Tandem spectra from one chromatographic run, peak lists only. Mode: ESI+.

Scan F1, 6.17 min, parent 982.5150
982.501 100
918.594 5
500.680 4
961.058 3
890.413 3
819.480 3
455.242 2
966.426 2
827.443 2
669.380 2
916.268 2
942.677 2
121.108 2
951.994 2
520.182 2
599.318 2
763.364 2
568.333 2
790.334 2
869.339 2
740.232 2
768.063 2

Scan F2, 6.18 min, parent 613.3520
328.181 100
596.307 95
482.103 89
112.112 88
181.066 88
291.081 75
596.424 72
309.264 69
562.846 69
569.269 68
474.268 66
112.093 65
190.128 65
339.285 63
400.751 63
498.223 63
290.175 62
355.197 62
421.180 62
154.093 60
159.033 60
273.227 60

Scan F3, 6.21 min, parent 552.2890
60.085 100
409.768 85
263.076 84
393.140 82
231.109 80
281.183 69
492.599 66
336.730 63
374.225 62
535.162 62
244.114 60
112.113 55
279.158 55
207.061 54
544.294 54
534.242 53
367.092 49
383.278 49
431.716 49
387.305 48
264.200 46
276.187 46

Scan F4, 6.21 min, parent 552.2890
112.113 100
353.186 97
511.294 57
534.356 54
535.344 52
543.729 48
323.132 43
465.314 41
453.168 40
439.111 39
203.094 36
509.258 34
533.301 34
252.197 34
465.194 34
493.285 34
237.146 31
432.219 31
137.094 29
423.726 29
448.674 28
535.190 28

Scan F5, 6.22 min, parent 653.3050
233.094 100
414.168 70
146.060 42
653.314 16
396.159 12
222.154 11
240.169 10
234.100 9
194.154 9
415.166 9
269.120 8
415.180 7
295.091 7
240.157 7
282.109 7
397.160 6
120.082 6
249.087 5
205.098 4
369.144 4
147.062 4
401.211 3

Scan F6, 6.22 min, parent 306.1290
120.082 100
91.055 17
203.084 13
103.060 12
107.089 11
183.118 10
123.046 10
155.094 10
136.075 9
105.031 9
132.078 9
136.082 9
93.071 8
147.050 8
121.085 8
177.101 8
249.154 8
119.048 8
186.057 7
229.135 7
95.089 7
182.080 7

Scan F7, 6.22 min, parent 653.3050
233.093 100
414.164 68
146.061 60
240.163 22
415.176 14
222.149 8
282.117 7
269.114 6
396.153 6
369.145 6
164.078 5
194.155 5
147.068 5
635.297 4
234.096 4
205.100 4
295.090 4
118.065 3
251.105 3
624.319 3
222.159 3
397.151 3

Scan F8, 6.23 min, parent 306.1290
120.081 100
203.085 19
136.082 16
121.085 15
132.081 14
249.147 12
183.113 11
146.059 11
123.046 11
182.154 11
118.072 10
105.039 9
85.039 8
211.114 8
165.055 8
91.055 8
155.082 8
118.063 7
229.126 7
93.072 7
201.127 7
186.053 6

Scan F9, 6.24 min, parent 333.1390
123.079 100
187.080 80
121.070 69
143.087 58
333.139 49
123.085 49
122.095 44
218.102 44
191.075 43
230.137 37
135.080 32
121.103 31
146.068 31
186.079 31
315.196 30
169.114 27
315.166 27
107.047 27
164.135 27
220.190 27
233.165 27
273.143 27

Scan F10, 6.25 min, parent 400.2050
123.081 100
179.108 96
167.072 47
315.160 44
127.079 43
153.056 35
127.072 33
107.048 23
180.117 20
213.102 18
167.062 18
191.069 14
311.218 14
115.040 13
273.148 13
81.032 13
315.182 12
149.060 12
318.178 12
111.046 12
235.136 11
257.124 11

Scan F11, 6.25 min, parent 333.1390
123.082 100
316.178 94
251.183 80
192.073 76
149.102 71
241.078 68
251.156 61
161.093 60
133.102 56
217.043 56
191.110 54
276.158 51
125.030 50
205.154 49
107.048 46
179.068 46
192.163 46
226.171 46
292.164 46
112.117 44
293.170 44
129.078 43

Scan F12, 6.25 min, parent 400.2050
179.108 100
127.080 87
107.056 78
123.086 51
167.074 38
135.051 28
123.077 24
179.121 24
180.116 20
225.122 19
318.203 18
382.244 17
161.066 17
111.041 17
141.086 15
359.203 15
282.165 13
287.175 13
180.109 12
168.071 12
191.158 12
95.085 11

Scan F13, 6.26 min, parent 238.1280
180.080 100
223.136 61
222.125 23
194.096 12
182.093 10
181.093 10
224.142 9
208.112 7
196.120 7
181.085 7
195.100 6
209.119 6
195.109 5

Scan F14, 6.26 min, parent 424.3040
112.115 100
193.083 60
112.108 33
173.108 15
295.220 15
151.114 13
225.117 12
407.205 12
228.179 12
113.124 12
254.130 12
277.218 11
156.108 11
222.075 11
116.071 10
192.115 10
240.118 10
147.120 9
352.206 9
201.103 9
292.205 9
308.233 9

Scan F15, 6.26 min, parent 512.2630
512.263 100
285.125 75
409.203 54
495.239 54
267.119 44
391.181 38
148.050 35
207.126 35
510.239 29
133.093 29
217.122 29
395.229 29
442.291 28
112.112 28
401.148 27
211.168 27
219.106 27
340.078 27
402.219 27
483.784 26
423.212 26
494.282 26

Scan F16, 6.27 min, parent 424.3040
112.114 100
295.229 24
367.204 14
309.990 11
406.262 11
367.237 11
137.092 10
193.083 9
252.131 9
133.090 7
251.134 7
221.127 7
202.120 7
259.179 7
324.188 6
207.156 6
195.094 6
142.095 6
321.124 6
215.114 6
150.102 6
113.118 5

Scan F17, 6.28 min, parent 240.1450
211.137 100
210.127 40
196.115 33
224.146 26
225.145 23
225.158 23
212.141 15
210.142 10
184.114 10
224.136 7
226.156 6
196.128 6
182.102 5
171.107 5
158.101 4
224.161 4
197.129 4
170.096 4
182.092 3
143.078 3
197.118 3
185.127 3

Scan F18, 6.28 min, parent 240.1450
211.136 100
210.126 49
224.144 37
196.117 33
225.153 32
210.135 18
226.153 14
184.116 11
212.142 10
159.114 9
196.107 7
198.133 6
238.156 6
170.099 5
183.117 5
209.118 5
210.096 5
172.111 4
197.127 4
144.081 4
223.136 3
226.168 3

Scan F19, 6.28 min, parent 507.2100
392.156 100
393.165 18
240.074 12
376.202 7
464.267 7
445.242 6
269.117 5
420.213 5
489.169 5
349.166 5
181.058 5
197.054 5
280.160 4
388.231 4
138.055 4
489.294 4
233.115 4
426.219 4
489.332 4
112.121 4
464.211 4
309.189 4

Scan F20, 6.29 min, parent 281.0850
183.123 100
119.088 92
123.081 71
145.107 65
107.050 60
134.061 54
210.092 50
109.106 49
71.088 46
202.055 46
241.173 44
137.098 43
159.090 42
168.035 42
203.050 40
156.109 38
113.097 38
155.091 38
93.069 37
251.160 35
144.080 33
135.088 33

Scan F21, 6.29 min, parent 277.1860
91.057 100
93.069 67
79.056 51
121.102 38
81.073 36
121.066 32
107.087 30
165.139 29
67.055 29
119.086 27
77.037 23
161.096 22
133.104 21
95.085 18
131.085 18
93.076 16
163.121 16
145.104 16
149.134 16
105.071 15
201.051 15
131.092 14

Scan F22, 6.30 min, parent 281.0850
200.149 100
95.085 81
218.156 72
177.059 54
199.098 46
109.029 43
93.071 38
199.145 35
264.049 34
179.088 32
119.085 29
135.076 27
147.126 26
263.154 26
155.062 25
211.154 25
235.126 25
139.039 24
95.070 23
126.055 22
165.136 22
154.052 22

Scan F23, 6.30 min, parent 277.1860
93.071 100
105.069 65
119.085 58
81.072 42
79.053 40
91.056 37
135.120 36
107.087 29
121.100 25
171.117 21
133.109 20
93.078 19
201.055 18
109.103 18
165.149 17
117.070 17
134.106 17
131.086 16
95.087 15
91.061 15
165.137 14
107.049 14

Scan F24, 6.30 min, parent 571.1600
295.116 100
490.697 88
485.263 86
365.124 79
367.660 73
317.727 68
347.012 53
518.295 53
513.127 52
540.783 52
116.069 49
490.291 48
346.146 48
495.494 47
513.145 46
149.031 44
460.297 43
426.190 42
554.363 41
99.048 39
460.281 39
83.086 38

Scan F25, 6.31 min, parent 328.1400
120.081 100
132.082 16
121.086 15
136.076 13
135.121 11
103.056 11
93.069 9
182.155 9
177.101 9
203.086 8
146.056 8
119.047 7
105.074 7
91.056 6
247.110 6
165.056 6
147.044 6
147.127 5
107.088 5
77.037 4
85.039 4
142.066 4

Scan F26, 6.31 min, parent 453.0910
305.102 100
149.025 75
247.059 44
265.111 41
207.064 30
306.106 19
112.117 14
395.181 12
395.212 8
435.116 7
435.286 7
214.052 6
365.234 6
248.065 6
435.244 5
269.106 5
435.194 5
217.116 5
353.206 4
412.250 4
435.324 4
390.223 4

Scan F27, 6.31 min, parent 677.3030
576.264 100
506.229 76
351.210 69
348.064 61
671.655 58
580.559 57
222.193 56
496.254 55
669.780 54
656.932 54
369.196 48
116.106 47
325.120 46
632.276 43
617.176 41
530.273 39
608.608 39
396.222 37
477.243 33
503.179 32
641.274 31
256.099 31

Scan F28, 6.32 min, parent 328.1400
120.084 100
121.087 37
165.060 18
135.117 17
136.080 15
79.056 15
132.083 14
120.071 14
103.059 14
93.075 13
91.054 13
132.077 12
97.069 10
119.051 9
130.066 9
123.045 9
135.121 8
177.098 8
104.057 8
120.064 8
83.087 8
182.143 8

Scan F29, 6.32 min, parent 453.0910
305.104 100
149.025 91
265.109 38
207.063 33
247.055 33
435.272 20
265.100 20
306.100 20
436.236 19
391.245 16
325.170 16
276.163 15
354.182 14
435.234 13
435.210 13
240.147 13
123.128 11
279.247 11
296.133 10
436.219 10
391.216 10
391.288 10

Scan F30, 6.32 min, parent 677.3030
576.290 100
659.195 88
469.730 71
668.777 70
606.758 65
274.083 63
576.267 56
558.743 54
496.257 52
556.330 50
112.111 48
321.194 47
231.106 46
351.198 43
380.190 43
577.283 43
264.163 42
525.256 42
325.096 41
435.178 41
560.294 41
660.298 41

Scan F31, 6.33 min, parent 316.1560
135.081 100
107.050 39
135.091 16
136.086 11
235.181 7
259.146 6
235.094 5
199.132 5
145.101 5
173.094 5
259.133 4
123.082 4
182.119 4
235.104 4
175.120 4
199.111 4
241.131 3
158.079 3
107.083 3
132.080 3
257.204 3
174.092 3

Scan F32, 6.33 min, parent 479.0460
207.066 100
112.117 49
311.183 44
229.039 43
247.066 42
391.241 42
391.258 37
207.058 32
450.272 32
285.127 31
149.028 30
361.183 29
219.149 28
297.165 28
419.217 28
229.053 27
149.020 27
457.424 25
137.123 25
450.796 22
149.135 22
127.116 21

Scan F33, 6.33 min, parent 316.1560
135.081 100
107.049 22
121.031 21
235.102 19
161.100 8
109.064 8
149.024 7
245.091 7
257.173 7
136.095 7
189.090 6
224.154 6
269.216 6
298.184 5
145.104 5
241.170 5
83.086 5
197.098 5
177.131 4
263.071 4
149.016 4
234.041 4

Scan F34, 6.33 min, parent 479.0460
112.113 100
461.248 94
419.220 87
306.194 71
462.272 69
293.198 59
229.057 48
207.064 44
360.113 43
304.138 41
334.209 38
347.162 38
234.116 37
399.250 36
97.106 36
437.250 35
463.214 35
185.105 35
247.060 35
284.227 34
397.120 34
149.022 32

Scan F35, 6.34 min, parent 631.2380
353.228 100
613.399 77
547.212 76
614.301 60
530.244 56
339.129 55
589.302 53
614.425 47
304.163 46
380.176 40
474.708 40
157.101 39
213.168 39
380.197 39
375.213 38
446.217 38
551.218 38
570.373 38
585.251 37
133.085 36
164.119 36
266.071 36

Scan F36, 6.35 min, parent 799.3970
552.248 100
437.184 61
553.251 32
274.118 13
799.398 12
207.063 9
438.189 9
781.422 5
685.328 5
782.389 4
793.377 4
380.187 4
116.072 4
667.468 4
392.166 4
535.223 4
684.349 4
184.087 4
166.087 3
188.111 3
249.177 3
279.139 3

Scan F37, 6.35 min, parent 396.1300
112.115 100
378.213 83
355.160 72
379.273 60
262.160 45
171.002 43
107.084 40
283.160 40
223.103 39
334.258 39
71.080 38
297.157 38
355.134 38
97.063 36
263.060 36
172.081 34
215.149 34
163.060 32
379.208 32
286.133 31
337.229 31
378.315 30

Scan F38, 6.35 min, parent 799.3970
552.248 100
437.186 50
553.247 21
799.395 18
207.069 17
438.182 15
684.340 10
207.058 7
274.116 7
553.266 5
275.129 5
248.164 5
507.225 5
407.195 4
627.770 4
656.381 4
483.267 4
116.072 4
393.223 4
521.279 4
503.766 4
442.219 3

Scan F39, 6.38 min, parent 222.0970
207.105 100
206.097 22
208.109 13
165.069 9
191.079 7
166.079 4
220.116 4
192.082 3

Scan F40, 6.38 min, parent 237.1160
222.128 100
221.112 28
208.115 26
223.138 23
180.081 21
91.056 15
191.087 11
223.130 11
108.086 10
196.108 9
102.025 9
210.131 8
192.091 8
209.120 7
111.086 7
124.055 7
144.081 7
95.037 6
221.126 6
138.088 6
181.086 6
222.150 5

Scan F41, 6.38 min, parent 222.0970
207.105 100
206.096 16
166.079 7
192.084 7
206.107 6
191.073 6
208.102 6
208.115 5
165.076 5
165.068 4
220.111 4

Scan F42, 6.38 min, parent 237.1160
222.125 100
223.133 15
222.140 14
221.115 13
182.103 12
195.110 9
77.042 8
112.110 6
180.107 6
221.127 6
223.149 6
139.111 6
156.981 6
171.118 6
141.067 5
107.086 5
108.966 5
209.037 5
208.107 5
180.083 5
91.059 4
134.066 4

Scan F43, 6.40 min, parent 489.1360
381.102 100
382.104 17
457.135 14
458.141 6
328.155 6
328.143 3
245.075 2
399.120 2
460.240 2
112.110 2
349.087 2
429.170 2
163.075 2
373.134 2
353.682 2
261.184 2
305.119 2
298.234 2
310.185 2
265.115 2
350.223 2
241.083 1

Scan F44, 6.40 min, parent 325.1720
144.067 100
198.152 58
112.114 46
109.032 38
208.127 24
226.140 19
145.101 18
107.085 16
243.095 15
133.067 15
197.069 15
93.073 14
83.086 12
99.041 12
163.040 12
145.066 11
205.108 11
127.041 11
208.147 10
226.149 10
135.087 10
297.114 10

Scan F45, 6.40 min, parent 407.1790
210.125 100
210.135 46
389.224 31
349.155 24
221.120 22
319.208 19
347.185 16
112.117 15
366.195 15
347.226 12
349.173 11
278.156 11
389.246 11
181.108 11
389.279 11
168.008 11
237.134 10
123.078 10
308.152 10
133.067 10
201.115 10
284.112 10

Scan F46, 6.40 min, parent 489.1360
381.102 100
382.103 9
328.150 6
457.146 6
457.127 6
260.043 5
135.077 5
447.252 5
129.057 4
153.144 4
307.242 4
343.208 4
382.121 4
227.101 4
279.136 4
471.219 4
252.804 4
289.150 4
173.135 4
349.082 4
194.164 4
303.088 4

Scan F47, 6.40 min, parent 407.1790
210.132 100
389.227 42
389.196 33
112.116 30
349.161 17
347.188 16
397.147 15
371.232 14
263.152 13
297.192 12
301.230 12
345.208 12
366.177 11
262.193 11
277.112 11
366.205 11
261.169 11
363.724 10
277.190 10
348.178 10
81.076 10
95.087 10

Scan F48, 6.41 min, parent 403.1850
179.105 100
107.048 75
167.070 72
345.168 72
123.079 59
403.184 53
385.223 41
363.177 33
303.091 28
358.209 25
179.120 23
107.088 21
121.065 21
115.037 20
123.087 20
259.131 20
385.185 19
304.098 18
149.136 18
188.081 17
386.164 17
161.060 16

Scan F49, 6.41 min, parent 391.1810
391.179 100
333.168 78
373.205 47
236.176 32
291.206 32
355.219 32
351.158 31
193.086 30
126.136 28
373.251 28
151.088 27
332.151 27
139.115 27
359.158 25
247.105 24
198.125 24
351.139 23
152.154 22
348.228 22
304.167 21
213.175 19
163.121 19

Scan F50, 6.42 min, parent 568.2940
568.288 100
465.236 68
447.230 52
497.245 50
369.212 41
211.200 36
551.281 35
415.351 33
382.682 32
389.189 29
483.257 28
303.099 27
247.111 27
423.149 26
488.676 25
432.256 24
486.943 24
289.108 23
367.189 23
141.102 23
112.110 22
112.117 22

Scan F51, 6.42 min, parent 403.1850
167.070 100
107.049 88
123.085 84
179.106 77
179.117 45
303.095 34
243.111 32
123.076 31
353.191 31
121.069 31
345.168 30
136.924 28
315.230 28
195.181 26
321.133 26
180.117 24
223.143 22
346.168 22
257.164 22
305.175 22
123.095 21
303.161 21

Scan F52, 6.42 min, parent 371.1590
179.108 100
123.083 70
153.057 35
215.133 22
195.126 20
187.075 19
109.071 19
191.070 18
243.105 17
190.127 16
290.161 16
353.112 16
93.079 14
152.110 14
232.145 14
290.221 13
326.205 13
107.052 13
164.109 13
189.091 12
354.213 12
90.061 12

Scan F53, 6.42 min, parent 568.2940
568.291 100
329.164 27
375.180 27
409.204 23
243.191 22
497.249 17
259.144 16
264.125 16
560.209 15
509.281 15
259.126 15
282.176 15
550.260 15
349.206 14
470.224 14
111.046 13
392.203 13
394.261 13
139.081 13
227.106 13
359.152 13
218.130 13

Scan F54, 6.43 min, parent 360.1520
187.076 100
189.091 58
159.082 55
215.070 39
217.089 37
161.098 34
171.083 25
242.081 25
199.076 24
121.028 19
260.090 11
160.084 9
214.086 9
121.034 8
166.055 7
232.097 7
217.076 6
145.105 6
188.088 6
83.090 6
184.068 6
243.065 5

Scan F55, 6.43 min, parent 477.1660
370.212 100
389.243 95
288.072 60
112.110 56
379.224 51
436.179 46
86.099 45
291.174 43
418.219 43
207.139 38
252.163 38
419.243 35
266.112 34
307.181 34
336.162 34
392.219 33
414.311 33
420.204 33
271.173 32
367.279 32
442.273 32
461.025 32

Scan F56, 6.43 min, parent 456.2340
179.108 100
273.152 43
123.079 43
371.184 42
353.177 41
456.234 35
167.073 28
153.056 25
107.052 25
285.106 16
243.110 14
353.196 13
329.174 12
127.074 12
372.202 12
354.189 12
247.099 11
271.167 9
107.058 9
165.071 8
235.128 8
131.092 8

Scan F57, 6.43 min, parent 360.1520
187.075 100
189.091 71
159.081 70
217.087 61
215.073 54
189.100 34
161.098 34
121.029 28
171.081 26
242.083 18
188.081 16
214.088 16
217.097 15
199.080 15
166.049 14
135.081 13
218.089 11
232.094 10
243.067 9
83.089 9
242.093 8
232.108 8

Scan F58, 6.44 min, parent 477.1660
113.121 100
433.236 96
395.248 90
340.202 85
389.235 82
367.193 81
389.215 79
112.114 68
176.130 59
436.213 59
114.095 58
404.203 58
431.210 58
266.151 57
115.038 56
361.123 56
433.262 56
121.067 54
459.283 54
358.207 53
396.202 53
421.239 51

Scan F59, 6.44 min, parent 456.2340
179.110 100
123.085 79
371.183 65
273.152 51
247.097 44
124.091 33
353.175 31
191.074 31
127.075 27
153.054 23
155.107 21
149.025 20
438.263 18
150.146 17
95.087 17
167.070 17
382.241 17
369.218 16
372.193 16
203.153 16
285.115 15
115.039 15

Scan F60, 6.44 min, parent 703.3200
703.330 100
98.105 7
121.072 4
521.296 4
517.279 3
683.302 3
591.214 3
463.198 3
634.250 2
112.113 2
391.077 2
409.194 2
231.120 2
321.125 2
610.250 2
431.253 2
175.112 2
621.978 2
579.289 2
525.294 2
567.286 2
660.621 2

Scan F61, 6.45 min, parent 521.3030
112.116 100
463.166 88
476.264 87
193.132 77
481.186 74
405.130 72
360.173 70
309.175 68
468.288 63
503.326 62
311.177 61
375.110 55
407.193 55
199.097 53
277.121 53
383.271 52
233.114 51
391.252 50
223.127 48
291.124 48
366.193 48
463.240 48

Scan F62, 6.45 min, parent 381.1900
338.211 100
173.129 85
341.188 78
321.254 73
363.270 69
136.078 67
170.010 65
138.145 56
363.189 56
298.146 55
167.110 52
71.089 52
173.098 52
198.116 52
364.231 52
178.083 50
237.152 49
135.086 48
174.138 48
157.998 47
282.060 45
285.206 45

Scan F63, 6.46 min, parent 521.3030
265.114 100
193.138 61
440.197 57
365.154 54
171.111 52
112.119 45
434.175 44
133.109 42
161.140 41
438.253 40
382.736 38
191.166 35
275.207 35
400.264 35
431.697 35
375.110 33
274.212 32
321.219 32
319.117 31
429.223 31
327.169 29
492.207 28

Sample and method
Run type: blank
Title: CoverCrop RootExudates LCMS/MS DDA
